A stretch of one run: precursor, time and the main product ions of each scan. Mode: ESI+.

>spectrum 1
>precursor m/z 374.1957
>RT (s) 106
84.0836 = 6
86.0984 = 10
98.9842 = 6
118.0473 = 6
129.1062 = 9
130.0872 = 18
136.0614 = 100
145.0652 = 13
147.1116 = 14
159.0780 = 8
173.0931 = 8
185.1679 = 11
187.0764 = 13
187.1435 = 6
209.0920 = 7
220.0988 = 6
228.1310 = 7
240.1371 = 7
245.1072 = 11
262.1347 = 13
274.0855 = 6
331.1055 = 6

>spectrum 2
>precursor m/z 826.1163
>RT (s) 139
144.0804 = 2
146.0579 = 3
147.0849 = 3
188.0692 = 57
189.0735 = 6
205.0945 = 29
206.0974 = 4
268.1095 = 2
621.9465 = 3
622.0267 = 100
622.9792 = 3
623.0301 = 9
624.0396 = 4

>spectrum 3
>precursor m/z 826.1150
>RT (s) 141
144.0762 = 4
188.0696 = 64
189.0705 = 8
190.0759 = 2
205.0959 = 26
206.0989 = 4
283.1284 = 2
518.1416 = 2
614.1880 = 2
621.9177 = 3
622.0286 = 100
623.0356 = 15
624.0562 = 2

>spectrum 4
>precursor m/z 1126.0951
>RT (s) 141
188.0709 = 74
189.0751 = 6
205.0961 = 100
206.0961 = 14
268.0827 = 2
519.2553 = 3
922.0165 = 15
922.9929 = 6

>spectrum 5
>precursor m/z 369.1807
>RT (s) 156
84.0820 = 35
86.0986 = 22
101.0699 = 18
102.0540 = 22
110.0739 = 44
111.0761 = 16
120.0811 = 45
129.1021 = 33
130.0854 = 15
136.0767 = 55
145.0979 = 30
147.1114 = 22
155.0785 = 19
156.0757 = 23
158.0944 = 17
175.1187 = 100
203.0656 = 19
216.0987 = 16
244.0922 = 18
244.1286 = 17
305.1552 = 23
322.1724 = 16

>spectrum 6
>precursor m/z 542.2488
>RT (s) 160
129.1010 = 7
136.0778 = 10
147.1123 = 4
178.0868 = 5
187.1083 = 3
201.1191 = 4
217.0815 = 4
223.1067 = 100
224.1112 = 13
225.1191 = 4
234.1443 = 11
235.1439 = 5
248.1624 = 5
251.1008 = 62
252.1086 = 6
302.1053 = 3
319.2025 = 3
344.1893 = 4
350.1724 = 5
351.1688 = 3
383.1346 = 3
433.2383 = 5

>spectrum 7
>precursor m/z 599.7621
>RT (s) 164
136.0757 = 100
137.0782 = 16
147.1110 = 12
175.0686 = 10
203.0693 = 8
204.0858 = 8
213.1258 = 10
229.1156 = 7
234.1398 = 10
235.1473 = 10
263.1382 = 8
320.1227 = 9
338.1336 = 10
348.1172 = 86
349.1198 = 8
366.1316 = 45
367.1279 = 7
373.1328 = 6
390.1653 = 6
433.2267 = 7
465.1948 = 24
466.1987 = 8

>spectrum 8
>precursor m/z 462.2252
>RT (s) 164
86.0980 = 29
110.0754 = 24
113.0745 = 19
129.1007 = 44
136.0730 = 25
143.0835 = 41
147.0799 = 21
147.1156 = 23
169.0949 = 22
173.1290 = 44
175.1217 = 17
199.1796 = 100
200.1328 = 21
201.1221 = 30
213.0888 = 17
217.0824 = 30
227.1716 = 43
258.1405 = 24
276.1547 = 28
290.1454 = 18
336.1103 = 19
442.2647 = 17

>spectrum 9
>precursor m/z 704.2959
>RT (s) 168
110.0714 = 100
181.0606 = 6
181.1093 = 7
187.1069 = 9
199.0759 = 8
209.1049 = 13
217.0771 = 20
257.1394 = 15
270.1062 = 21
280.1284 = 7
285.1361 = 11
288.1123 = 8
397.1783 = 33
407.1710 = 8
417.1916 = 21
418.1862 = 11
425.1750 = 68
426.1754 = 13
572.2396 = 12
575.2604 = 7
702.3949 = 6
704.3003 = 45

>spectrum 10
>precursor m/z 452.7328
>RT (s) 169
86.0974 = 4
120.0815 = 60
121.0847 = 6
129.1020 = 9
136.0774 = 6
147.1139 = 5
175.1186 = 11
177.1016 = 100
178.1038 = 9
185.1634 = 9
205.0959 = 48
206.1003 = 6
244.0887 = 4
255.1433 = 26
256.1458 = 4
258.1411 = 4
272.1698 = 11
276.1334 = 6
288.0796 = 4
326.1838 = 5
343.2079 = 32
344.2077 = 7

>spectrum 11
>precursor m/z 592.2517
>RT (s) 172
120.0812 = 91
121.0848 = 9
129.0672 = 7
177.1024 = 10
191.1167 = 12
205.0957 = 13
219.1110 = 13
231.1097 = 10
272.1705 = 18
276.1327 = 100
277.1346 = 16
319.1758 = 17
343.2066 = 19
347.1699 = 34
348.1742 = 9
424.6966 = 32
425.1978 = 13
458.2343 = 19
488.7264 = 69
489.2284 = 35
489.7307 = 13
573.2598 = 16

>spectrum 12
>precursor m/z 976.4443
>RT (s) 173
126.0564 = 1
187.1079 = 1
208.0569 = 3
255.1403 = 2
272.1663 = 3
343.2072 = 5
344.2084 = 2
391.1732 = 1
396.1496 = 1
458.2245 = 3
458.2679 = 1
486.2598 = 2
488.7208 = 1
661.3348 = 2
688.2894 = 2
705.2769 = 1
770.2590 = 1
770.2938 = 1
855.3630 = 1
967.1006 = 1
973.5104 = 2
976.4483 = 100

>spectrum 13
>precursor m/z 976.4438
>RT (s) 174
204.0797 = 2
208.0607 = 3
229.1508 = 2
276.1312 = 2
329.1513 = 2
343.2049 = 4
344.1836 = 2
345.0975 = 2
345.2107 = 3
363.2127 = 2
377.1129 = 2
443.1965 = 2
458.2353 = 5
501.1841 = 2
542.8446 = 2
555.2418 = 3
694.3435 = 3
765.9196 = 2
830.4099 = 2
974.3994 = 2
974.5055 = 3
976.4470 = 100

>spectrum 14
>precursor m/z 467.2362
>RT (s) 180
101.0722 = 11
110.0729 = 21
120.0819 = 26
129.1009 = 44
130.0842 = 14
136.0751 = 45
147.0782 = 13
147.1137 = 19
161.0913 = 27
175.1209 = 15
187.1024 = 14
189.0828 = 12
196.0752 = 18
197.1278 = 13
200.1279 = 13
201.1224 = 54
215.1385 = 13
216.1080 = 11
229.1544 = 100
230.1555 = 17
302.1326 = 13
465.2649 = 15

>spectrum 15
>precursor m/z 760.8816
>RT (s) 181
240.1322 = 15
259.0886 = 7
342.1285 = 38
343.1314 = 6
360.1366 = 32
408.2228 = 6
413.1654 = 100
414.1642 = 24
431.1761 = 84
432.1803 = 22
433.1885 = 8
444.2397 = 5
545.8096 = 5
546.2969 = 5
599.2640 = 9
612.3322 = 12
613.3361 = 6
670.3003 = 19
671.3026 = 10
757.3659 = 5
758.3994 = 5
759.3556 = 11

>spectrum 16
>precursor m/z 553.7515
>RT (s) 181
84.0820 = 8
86.0975 = 14
129.1014 = 7
157.0990 = 6
167.1179 = 6
172.0926 = 5
183.1176 = 5
185.1649 = 100
186.1670 = 19
195.1128 = 6
203.0696 = 5
213.1580 = 40
217.0803 = 5
231.0971 = 5
240.1329 = 7
241.0830 = 5
243.1304 = 5
255.1459 = 6
259.0947 = 6
284.1568 = 6
455.2467 = 6
553.7462 = 7

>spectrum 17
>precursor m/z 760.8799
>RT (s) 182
240.1340 = 20
259.0932 = 11
283.1782 = 8
311.1671 = 11
342.1279 = 55
343.1339 = 8
360.1343 = 36
387.1484 = 11
413.1653 = 100
414.1718 = 19
431.1749 = 91
432.1807 = 12
444.2512 = 12
545.7899 = 10
599.2625 = 15
612.3324 = 29
614.3173 = 7
670.2947 = 19
671.3034 = 9
757.3535 = 9
758.3587 = 10
759.3524 = 15

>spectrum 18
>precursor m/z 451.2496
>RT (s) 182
86.0992 = 37
116.0705 = 22
120.0784 = 33
129.1012 = 44
130.0485 = 21
136.0771 = 39
143.1189 = 26
147.1104 = 43
157.1324 = 100
175.1182 = 42
185.0904 = 20
185.1288 = 32
200.1259 = 22
215.1368 = 32
240.0992 = 25
240.1342 = 26
243.1366 = 23
244.1642 = 22
258.1409 = 22
276.1540 = 20
311.1328 = 38
329.1472 = 26

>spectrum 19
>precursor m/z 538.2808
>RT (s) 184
129.1021 = 23
136.0744 = 41
143.0788 = 17
143.1151 = 26
147.1117 = 25
155.0766 = 18
159.1142 = 100
187.1093 = 50
187.1445 = 58
199.1062 = 16
201.1231 = 16
229.1178 = 17
243.1301 = 40
244.0944 = 16
260.1971 = 19
261.0851 = 20
278.1099 = 33
305.1723 = 16
330.1188 = 22
363.1740 = 18
390.1256 = 16
456.2366 = 22

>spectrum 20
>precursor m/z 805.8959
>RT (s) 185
259.0932 = 10
276.1576 = 10
298.1364 = 8
342.1245 = 40
343.1347 = 8
360.1356 = 23
361.1393 = 8
413.1677 = 100
414.1681 = 20
417.1953 = 11
431.1782 = 94
432.1772 = 15
472.2857 = 25
492.2311 = 9
588.3042 = 9
590.7964 = 9
640.3696 = 20
655.3377 = 9
802.4148 = 14
803.3557 = 13
803.4585 = 15
804.3258 = 9

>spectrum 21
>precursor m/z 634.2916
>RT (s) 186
120.0797 = 8
129.1043 = 14
175.0890 = 4
187.1089 = 6
204.1328 = 17
217.0829 = 5
235.1058 = 100
236.1098 = 10
263.1011 = 43
264.1009 = 5
304.1095 = 5
315.1654 = 8
333.1754 = 18
346.1472 = 5
364.1514 = 14
365.1529 = 5
402.1606 = 6
444.2064 = 5
461.2302 = 14
574.3411 = 5
632.3599 = 6
634.2940 = 6

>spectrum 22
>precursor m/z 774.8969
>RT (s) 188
187.1072 = 5
240.1331 = 15
241.0797 = 5
259.0922 = 9
342.1274 = 43
343.1313 = 6
360.1372 = 27
413.1650 = 100
414.1676 = 20
431.1758 = 82
432.1839 = 12
472.2799 = 6
528.2274 = 6
559.8136 = 9
560.3218 = 6
599.2693 = 10
640.3677 = 10
641.3712 = 5
670.2986 = 16
671.3044 = 5
772.3785 = 6
772.4244 = 12

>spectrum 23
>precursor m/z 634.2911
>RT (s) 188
120.0798 = 12
129.1037 = 22
155.0766 = 13
158.0911 = 12
186.0821 = 14
186.1218 = 14
189.0864 = 22
201.1226 = 16
204.1320 = 22
216.1077 = 12
217.0793 = 33
227.1049 = 17
229.1196 = 15
235.1057 = 100
263.0995 = 41
333.1795 = 16
364.1525 = 14
371.2332 = 13
432.2473 = 13
461.2338 = 24
614.3386 = 14
632.3703 = 18

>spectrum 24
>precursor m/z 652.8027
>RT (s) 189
116.0728 = 5
129.1022 = 79
130.0880 = 10
147.1115 = 19
209.0906 = 6
226.1177 = 39
227.0622 = 8
227.1208 = 6
240.1302 = 6
244.1274 = 34
245.1299 = 6
258.1442 = 17
276.1531 = 26
314.1697 = 10
344.1225 = 6
355.1574 = 9
373.1738 = 7
389.2393 = 8
390.2420 = 6
544.2062 = 9
651.2893 = 5
652.8071 = 100

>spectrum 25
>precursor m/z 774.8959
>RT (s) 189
240.1321 = 18
259.0943 = 6
342.1230 = 31
343.1281 = 8
360.1395 = 17
361.1472 = 6
412.2170 = 6
413.1633 = 100
414.1732 = 11
431.1747 = 64
432.1782 = 18
472.2712 = 15
528.2224 = 8
559.8146 = 12
599.2631 = 11
640.3559 = 11
670.3077 = 19
672.3124 = 6
771.4688 = 10
772.4105 = 16
772.4639 = 14
773.3948 = 13

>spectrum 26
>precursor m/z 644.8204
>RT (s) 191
169.0961 = 12
186.0857 = 17
186.1252 = 16
197.0932 = 16
214.1172 = 100
215.1211 = 14
232.1414 = 22
285.1548 = 40
301.1125 = 11
316.1122 = 18
383.1524 = 21
400.1826 = 32
416.2568 = 12
430.1574 = 18
501.2320 = 13
512.1993 = 18
529.2262 = 34
600.2978 = 11
602.3195 = 22
628.2917 = 22
641.4392 = 12
644.8207 = 18

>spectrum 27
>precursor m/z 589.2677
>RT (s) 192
86.0980 = 8
147.1153 = 3
157.1328 = 100
158.1364 = 12
185.1278 = 96
185.1640 = 9
186.1298 = 9
213.1615 = 3
239.1716 = 5
272.1700 = 4
284.1943 = 14
387.2176 = 2
497.2158 = 4
497.7137 = 2
587.4123 = 3
589.2720 = 12

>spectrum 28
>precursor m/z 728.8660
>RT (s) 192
115.0857 = 15
187.1078 = 14
192.0641 = 24
213.1228 = 14
229.1556 = 16
230.1114 = 17
261.1291 = 16
276.1336 = 31
316.1199 = 18
343.2081 = 46
387.1470 = 15
396.2195 = 17
430.2362 = 35
487.2667 = 20
543.2921 = 40
544.2916 = 19
558.2717 = 18
591.3000 = 22
619.8190 = 50
671.3583 = 34
672.3618 = 21
728.8709 = 100

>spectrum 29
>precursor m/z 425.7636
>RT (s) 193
86.0972 = 7
110.0723 = 100
138.0666 = 7
157.1324 = 7
158.0930 = 8
175.1184 = 27
178.1338 = 18
185.1293 = 6
206.1298 = 6
214.1548 = 8
223.1542 = 64
224.1565 = 9
242.1484 = 28
251.1488 = 32
271.1757 = 9
288.2020 = 5
313.1861 = 9
342.2125 = 7
355.2316 = 6
359.2384 = 7
361.1967 = 10
425.7654 = 11

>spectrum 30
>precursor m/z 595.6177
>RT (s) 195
86.0989 = 6
129.1034 = 10
136.0739 = 9
147.1115 = 14
185.0930 = 6
187.0717 = 6
187.1070 = 100
189.0865 = 7
197.1257 = 10
201.1213 = 15
215.1025 = 18
215.1340 = 7
218.1466 = 7
229.1219 = 11
235.1071 = 15
242.1438 = 6
246.1804 = 8
326.1639 = 6
330.1245 = 12
331.1293 = 6
371.6933 = 8
532.2557 = 7

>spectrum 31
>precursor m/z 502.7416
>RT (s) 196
120.0837 = 28
129.1035 = 25
136.0768 = 14
147.1152 = 18
155.0809 = 14
173.1266 = 15
175.0818 = 16
175.1155 = 20
183.1487 = 77
184.1519 = 17
187.1081 = 17
197.1236 = 13
201.1216 = 30
211.1433 = 35
215.1361 = 29
229.1164 = 19
235.1065 = 100
236.1163 = 15
263.0988 = 16
272.1684 = 13
371.7015 = 20
372.1883 = 16

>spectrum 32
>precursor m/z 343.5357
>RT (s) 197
86.0977 = 22
103.0555 = 16
110.0747 = 6
112.0857 = 7
120.0817 = 100
121.0846 = 8
140.0854 = 7
143.1155 = 7
147.1149 = 6
157.0992 = 13
158.0949 = 7
167.0818 = 8
172.1092 = 12
173.1279 = 66
175.1166 = 20
185.0905 = 10
201.1229 = 16
212.1379 = 6
229.1550 = 18
255.1432 = 21
272.1687 = 15
296.1710 = 6

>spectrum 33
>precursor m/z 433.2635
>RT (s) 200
102.0570 = 7
110.0720 = 100
138.0655 = 10
157.1352 = 8
175.1186 = 34
178.1327 = 21
185.1277 = 7
197.1273 = 8
206.1286 = 7
223.1546 = 71
224.1598 = 10
229.1521 = 26
251.1481 = 36
257.1483 = 27
258.1526 = 7
271.1761 = 14
328.1845 = 14
342.2096 = 12
370.2352 = 10
376.1938 = 10
394.2070 = 7
433.2643 = 7

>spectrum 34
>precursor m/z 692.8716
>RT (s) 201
171.1124 = 38
173.0934 = 51
183.1128 = 41
187.1048 = 39
200.1022 = 55
201.1196 = 56
215.1368 = 51
243.1344 = 59
244.1656 = 42
293.1146 = 48
315.1616 = 42
343.1592 = 89
440.1786 = 89
457.2078 = 48
525.2686 = 44
553.2633 = 100
570.2870 = 92
571.2903 = 49
572.3394 = 46
666.3604 = 54
683.3675 = 58
691.3610 = 61

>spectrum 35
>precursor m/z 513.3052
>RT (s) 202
86.0973 = 35
110.0727 = 22
136.0735 = 21
143.1171 = 50
171.1127 = 49
173.1288 = 28
175.1201 = 32
187.0704 = 22
187.1084 = 19
200.1370 = 34
201.1260 = 25
209.1361 = 18
215.1393 = 25
228.1337 = 100
229.1245 = 19
229.1515 = 23
249.1181 = 18
313.2224 = 95
411.2328 = 26
428.2566 = 77
429.2660 = 20
496.2740 = 18

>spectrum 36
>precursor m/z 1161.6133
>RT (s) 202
168.0638 = 1
177.0589 = 1
385.2113 = 1
415.2136 = 1
459.3112 = 1
499.2924 = 1
504.2457 = 1
506.2417 = 1
563.2828 = 4
571.3557 = 1
629.3054 = 1
634.3188 = 1
662.3199 = 1
672.3369 = 1
688.2535 = 1
757.4050 = 1
833.3584 = 1
870.2501 = 1
961.6642 = 1
1061.9579 = 1
1143.6204 = 3
1161.6226 = 100

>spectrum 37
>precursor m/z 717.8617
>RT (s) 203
169.0603 = 4
186.0865 = 100
187.0872 = 8
193.0957 = 4
226.1179 = 9
234.1457 = 7
271.1757 = 12
299.1705 = 55
300.1716 = 9
335.1919 = 5
396.2244 = 8
450.2220 = 9
524.2792 = 5
568.7838 = 25
569.2833 = 19
569.7786 = 6
570.2892 = 4
625.3280 = 6
625.8267 = 5
677.3524 = 6
709.3647 = 4
717.8670 = 24

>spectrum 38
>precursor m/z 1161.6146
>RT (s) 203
204.0844 = 7
205.0914 = 3
230.1146 = 3
299.1640 = 3
332.2148 = 4
430.9968 = 3
563.2768 = 5
563.3205 = 3
648.2811 = 3
743.2935 = 3
771.3414 = 3
873.9987 = 3
878.4427 = 3
891.8336 = 4
905.3161 = 3
1026.8677 = 3
1028.7172 = 3
1082.4379 = 3
1130.7328 = 4
1156.7794 = 4
1158.5826 = 3
1161.6261 = 100

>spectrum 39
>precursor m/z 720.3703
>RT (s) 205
101.0730 = 16
136.0756 = 16
141.1037 = 11
169.0970 = 18
186.0867 = 100
193.0959 = 43
221.0906 = 40
226.1177 = 13
278.1142 = 27
297.1544 = 39
299.1703 = 37
300.1738 = 16
368.2251 = 12
396.2242 = 91
483.2519 = 13
566.2960 = 12
568.7727 = 29
569.2814 = 40
569.7964 = 14
717.3828 = 14
717.8673 = 18
718.3672 = 41

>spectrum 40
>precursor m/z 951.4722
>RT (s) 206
197.1267 = 3
213.1254 = 3
218.1494 = 5
330.1266 = 8
365.2121 = 4
401.1656 = 13
402.1673 = 5
407.1922 = 6
441.1272 = 3
452.2499 = 9
500.2300 = 5
501.2361 = 3
543.2690 = 4
551.3162 = 5
569.2529 = 6
570.2599 = 3
587.2599 = 3
693.4058 = 4
716.3365 = 4
949.4811 = 3
949.5275 = 3
951.4754 = 100

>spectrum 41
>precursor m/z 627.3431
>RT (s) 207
86.0930 = 23
110.0732 = 16
136.0748 = 42
143.1165 = 21
147.1115 = 28
171.1155 = 15
175.1176 = 23
187.1084 = 15
187.1433 = 17
197.1260 = 22
200.1369 = 23
201.1218 = 26
203.0994 = 17
215.1357 = 52
221.0875 = 19
229.1492 = 16
243.1340 = 100
244.1375 = 17
342.2060 = 18
457.2209 = 16
473.2778 = 24
625.3538 = 17

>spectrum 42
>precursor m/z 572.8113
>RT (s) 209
129.1013 = 29
136.0756 = 23
143.1178 = 21
159.0784 = 21
171.1490 = 90
183.0779 = 22
187.0715 = 22
187.1427 = 22
199.1449 = 61
228.1328 = 28
229.1546 = 21
240.0968 = 100
244.1288 = 22
258.1074 = 91
259.1074 = 26
260.1972 = 30
286.1402 = 27
329.1801 = 26
357.1766 = 81
428.2096 = 37
459.2564 = 26
558.3325 = 24

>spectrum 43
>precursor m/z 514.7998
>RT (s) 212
104.0522 = 15
120.0811 = 31
143.1175 = 25
157.1366 = 10
171.1121 = 11
191.1150 = 7
201.1219 = 11
206.0992 = 39
219.1108 = 10
229.1526 = 10
248.1600 = 14
251.1210 = 100
252.1233 = 19
259.1653 = 13
277.1913 = 7
279.1169 = 21
282.1447 = 8
287.1605 = 12
442.2756 = 27
446.2567 = 25
447.2705 = 9
496.2751 = 7

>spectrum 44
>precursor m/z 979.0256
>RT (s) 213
186.0787 = 9
204.0841 = 8
216.1417 = 7
311.1822 = 8
346.1573 = 8
366.2086 = 8
419.2350 = 9
438.2202 = 9
536.3073 = 7
600.2595 = 7
679.4027 = 8
689.3188 = 7
726.3690 = 7
806.4223 = 7
974.5842 = 7
975.4985 = 14
976.4110 = 11
976.4776 = 8
976.6458 = 7
977.4322 = 8
977.5175 = 16
979.0327 = 100

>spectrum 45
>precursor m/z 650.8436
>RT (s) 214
143.1172 = 15
171.1119 = 18
230.0753 = 4
232.1397 = 4
244.1632 = 6
402.6973 = 7
435.2387 = 4
459.2393 = 5
493.2004 = 5
500.7601 = 3
568.3421 = 17
569.3468 = 4
574.2852 = 3
590.3157 = 4
595.9836 = 15
596.3165 = 15
596.6529 = 6
596.9860 = 4
609.8021 = 5
639.3806 = 9
642.3337 = 5
650.8462 = 100

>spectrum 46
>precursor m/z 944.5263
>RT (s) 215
175.1158 = 6
204.0766 = 13
229.1558 = 15
231.0726 = 6
231.1354 = 6
233.1250 = 5
245.1049 = 9
325.1828 = 8
357.2512 = 6
442.2495 = 5
450.1860 = 5
450.2350 = 5
493.2285 = 5
502.2922 = 6
506.2449 = 6
528.3015 = 6
574.2727 = 7
707.9820 = 5
738.3210 = 5
940.4604 = 6
942.4172 = 8
944.5303 = 100

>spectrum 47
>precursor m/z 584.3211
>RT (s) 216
129.1005 = 9
155.0811 = 7
171.1137 = 6
173.1269 = 6
183.1490 = 100
184.1512 = 12
195.1100 = 7
201.1201 = 6
211.1436 = 76
212.1457 = 13
213.1233 = 9
229.1575 = 7
244.1331 = 7
249.1560 = 11
261.1557 = 7
308.1928 = 14
357.2125 = 11
479.2539 = 67
479.7543 = 45
480.2546 = 16
534.2936 = 8
584.3198 = 9

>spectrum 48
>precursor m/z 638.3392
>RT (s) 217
120.0825 = 13
129.1029 = 17
147.1113 = 17
173.1264 = 14
200.1033 = 16
201.0903 = 15
201.1186 = 13
236.1124 = 38
260.1970 = 24
263.1385 = 100
264.1431 = 27
323.1570 = 17
349.1952 = 69
350.2021 = 18
359.1773 = 18
377.1898 = 69
470.2295 = 19
488.2352 = 21
506.2500 = 19
524.2550 = 48
621.3067 = 18
635.3746 = 14

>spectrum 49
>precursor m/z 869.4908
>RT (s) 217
187.1069 = 12
272.1564 = 22
442.2217 = 14
467.2596 = 29
485.2711 = 21
525.2631 = 15
542.2833 = 20
553.2626 = 39
570.2827 = 60
570.3613 = 14
571.2877 = 18
580.3438 = 47
581.3503 = 13
598.3531 = 51
599.3587 = 17
638.3366 = 13
655.3787 = 13
666.3446 = 54
667.3552 = 14
683.3698 = 100
684.3693 = 29
869.4922 = 47

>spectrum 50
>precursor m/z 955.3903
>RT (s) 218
172.0608 = 13
259.0918 = 12
301.1020 = 21
374.1195 = 14
430.1429 = 19
545.1697 = 30
632.2039 = 27
715.2395 = 41
716.2466 = 15
733.2509 = 13
786.2766 = 73
787.2821 = 31
804.2878 = 41
805.2960 = 15
894.3445 = 100
895.3473 = 52
896.3459 = 20
917.3730 = 48
918.3790 = 23
946.3935 = 11
946.8884 = 13
955.3966 = 54

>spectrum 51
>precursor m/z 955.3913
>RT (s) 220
172.0587 = 23
259.0900 = 22
301.0990 = 31
374.1155 = 28
430.1439 = 42
545.1715 = 52
546.1742 = 15
632.2009 = 39
715.2427 = 47
716.2478 = 21
733.2504 = 16
786.2759 = 100
787.2791 = 31
804.2836 = 40
805.2915 = 15
894.3444 = 99
895.3450 = 44
896.3401 = 26
897.3385 = 11
917.3760 = 55
918.3785 = 22
953.4758 = 13

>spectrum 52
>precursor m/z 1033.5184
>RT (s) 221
215.1377 = 8
397.2068 = 5
415.2173 = 18
417.2142 = 5
435.1868 = 100
436.1956 = 13
437.1997 = 5
468.2484 = 8
486.2534 = 17
487.2534 = 6
506.2330 = 36
507.2283 = 12
510.2932 = 6
528.3080 = 18
571.3448 = 9
581.3290 = 14
582.3284 = 6
599.3386 = 71
600.3429 = 21
601.3380 = 6
1029.5310 = 5
1033.5250 = 30

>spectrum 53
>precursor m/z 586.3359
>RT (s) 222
120.0834 = 9
136.0751 = 15
147.0767 = 11
147.1134 = 11
183.1489 = 27
199.1799 = 9
201.1245 = 11
211.1440 = 43
213.1246 = 13
215.1389 = 10
233.1516 = 11
241.1190 = 28
243.1315 = 12
260.1935 = 10
336.1945 = 11
342.1587 = 13
354.2004 = 37
358.1915 = 10
455.2515 = 26
473.2617 = 49
568.3330 = 9
586.3436 = 100

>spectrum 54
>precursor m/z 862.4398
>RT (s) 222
120.0864 = 8
136.0738 = 8
143.1180 = 14
144.0618 = 8
171.1159 = 13
201.1228 = 11
203.0631 = 9
215.1369 = 20
217.0873 = 9
245.1178 = 8
270.1463 = 8
279.1363 = 10
300.1823 = 9
316.1486 = 8
329.1425 = 9
343.1652 = 8
393.2241 = 9
413.1851 = 10
429.2099 = 12
477.2654 = 9
483.1336 = 8
862.4399 = 100

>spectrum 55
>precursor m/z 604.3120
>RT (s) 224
86.0985 = 11
120.0840 = 15
130.0900 = 11
147.1127 = 10
157.1346 = 40
159.1123 = 100
173.0889 = 11
173.1278 = 16
175.1176 = 16
185.1278 = 31
187.1077 = 39
201.1241 = 38
215.1373 = 21
245.0780 = 27
279.1285 = 12
302.1374 = 18
314.1674 = 27
344.1526 = 9
345.2384 = 11
431.1809 = 11
531.3176 = 13
604.3178 = 11

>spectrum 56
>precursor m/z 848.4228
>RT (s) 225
187.1081 = 9
199.1429 = 14
215.0976 = 18
215.1391 = 10
260.1202 = 8
314.1671 = 7
328.1829 = 23
344.1520 = 8
429.1930 = 30
430.1985 = 9
443.2095 = 60
487.2502 = 10
488.2473 = 7
514.2879 = 25
542.2813 = 100
543.2834 = 31
544.2842 = 8
772.2718 = 6
845.3952 = 8
845.4542 = 8
846.4771 = 26
848.4339 = 47

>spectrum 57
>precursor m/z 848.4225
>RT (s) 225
143.1165 = 8
228.1342 = 12
279.1353 = 19
328.1799 = 9
359.1998 = 19
383.2013 = 9
412.1248 = 8
429.1927 = 17
443.2141 = 60
444.2123 = 19
487.2545 = 15
514.2864 = 20
524.2708 = 12
542.2784 = 100
543.2846 = 23
544.2842 = 12
808.0024 = 14
844.4656 = 9
845.3854 = 8
845.4568 = 11
846.3475 = 13
846.4699 = 47

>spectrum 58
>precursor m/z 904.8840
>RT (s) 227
259.0922 = 14
301.1020 = 20
430.1434 = 41
531.1912 = 64
532.1924 = 11
596.2183 = 13
614.2280 = 63
615.2354 = 18
632.2388 = 19
685.2687 = 96
686.2684 = 33
703.2780 = 65
704.2814 = 20
816.3605 = 71
817.3641 = 27
894.3458 = 100
895.3459 = 40
895.8847 = 14
896.3672 = 27
896.8832 = 13
897.3688 = 12
904.8877 = 69

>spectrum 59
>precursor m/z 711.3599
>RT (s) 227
86.0981 = 11
136.0754 = 33
207.1113 = 8
235.1053 = 17
236.1139 = 4
249.1581 = 100
250.1618 = 19
265.1180 = 4
277.1531 = 66
278.1535 = 8
293.1086 = 4
300.1203 = 5
348.1895 = 22
349.1960 = 8
364.1517 = 8
419.2222 = 3
483.2589 = 4
511.2604 = 4
515.2480 = 4
635.3247 = 4
640.3025 = 5
678.3323 = 4

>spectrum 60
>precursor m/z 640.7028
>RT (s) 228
129.1047 = 32
183.1503 = 18
185.1655 = 100
213.1598 = 66
214.1589 = 24
215.1351 = 19
237.1221 = 23
260.1049 = 15
263.1353 = 20
272.1599 = 28
327.1982 = 16
328.1829 = 42
339.2386 = 23
361.1507 = 18
377.1924 = 17
403.1975 = 21
430.1920 = 23
444.1991 = 15
452.3225 = 15
474.2441 = 21
543.2729 = 24
635.2780 = 15

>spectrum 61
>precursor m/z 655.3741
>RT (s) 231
120.0803 = 30
136.0768 = 100
147.0772 = 26
159.0691 = 15
159.0924 = 14
183.1487 = 16
201.1200 = 33
211.1378 = 17
212.0964 = 14
226.1173 = 17
228.1301 = 19
229.1178 = 17
243.1328 = 14
251.1007 = 20
260.1580 = 19
263.1365 = 19
279.1405 = 14
315.1649 = 17
325.1895 = 15
471.2540 = 30
637.2383 = 14
653.3288 = 14

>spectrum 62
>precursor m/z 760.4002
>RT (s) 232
136.0768 = 21
157.0966 = 21
185.0902 = 33
215.1378 = 15
234.1416 = 22
303.1701 = 19
332.1558 = 45
333.1666 = 22
373.1972 = 18
401.1789 = 33
419.1959 = 37
420.1877 = 18
490.2670 = 17
500.2489 = 82
501.2511 = 20
518.2665 = 34
519.2615 = 18
575.2711 = 24
674.3512 = 26
758.3773 = 19
758.4129 = 18
760.4084 = 100

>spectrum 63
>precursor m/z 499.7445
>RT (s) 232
86.0978 = 9
110.0678 = 5
115.0878 = 6
120.0821 = 12
129.1039 = 7
136.0770 = 16
147.1131 = 13
169.1388 = 5
175.1187 = 5
177.0993 = 8
183.1124 = 8
201.1214 = 100
202.1272 = 12
203.1250 = 6
215.1350 = 8
217.1321 = 6
229.1169 = 20
251.0992 = 5
278.1544 = 14
380.1448 = 23
391.2312 = 6
493.2213 = 6

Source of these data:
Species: Mus musculus
Mass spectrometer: maXis 4G
Material: colon
Treatment: vehicle
Extract: methanol-water (7:3)
Title: Bile acids gavage experiment
Tags: bile acids, mice
MassIVE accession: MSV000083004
